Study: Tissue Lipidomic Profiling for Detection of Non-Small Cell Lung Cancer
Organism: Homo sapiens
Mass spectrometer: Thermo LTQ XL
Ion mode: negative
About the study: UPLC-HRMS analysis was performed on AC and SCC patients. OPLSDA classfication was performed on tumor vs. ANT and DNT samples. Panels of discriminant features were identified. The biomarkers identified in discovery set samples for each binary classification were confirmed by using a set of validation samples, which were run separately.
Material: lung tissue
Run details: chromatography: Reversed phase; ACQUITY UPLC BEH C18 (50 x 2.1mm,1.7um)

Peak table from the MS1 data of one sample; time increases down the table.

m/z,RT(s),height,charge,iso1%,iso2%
149.0229,156,4.0e4,-,-,-
492.3449,157,6.4e5,1,34,-
518.3605,157,1.0e5,1,35,-
299.9184,157,4.2e4,-,-,-
168.8348,157,3.5e4,-,-,-
127.0384,157,3.1e4,-,-,-
782.4970,158,1.5e5,1,42,-
487.3418,158,1.3e5,-,-,-
692.4505,158,7.9e4,-,-,-
107.0234,158,7.3e4,-,-,-
180.0035,158,3.6e4,-,-,-
170.0094,158,3.2e4,-,-,-
130.0494,158,3.0e4,-,-,-
607.3812,160,4.9e4,-,-,-
853.5253,160,4.1e4,-,-,-
213.9883,160,3.4e4,-,-,-
127.0133,160,3.3e4,-,-,-
248.9725,160,2.9e4,-,-,-
509.3291,161,4.5e5,1,35,-
818.5165,161,2.0e5,1,44,-
657.3760,161,8.5e4,-,-,-
681.4316,161,6.5e4,-,-,-
567.3657,161,5.6e4,-,-,-
848.5642,161,4.9e4,-,-,-
632.3923,161,4.2e4,-,-,-
407.1679,161,4.0e4,-,-,-
791.4681,161,3.9e4,-,-,-
708.4592,161,3.7e4,-,-,-
145.9981,162,5.0e5,-,-,-
634.4445,162,7.3e4,-,-,-
494.3612,162,6.4e4,-,-,-
670.4432,162,5.9e4,-,-,-
801.5108,162,4.8e4,-,-,-
175.0247,162,4.5e4,-,-,-
715.4746,162,3.7e4,-,-,-
830.5535,162,3.3e4,-,-,-
109.9979,164,3.3e4,-,-,-
117.0176,164,2.9e4,-,-,-
173.1169,164,2.9e4,-,-,-
680.4281,165,1.4e5,-,-,-
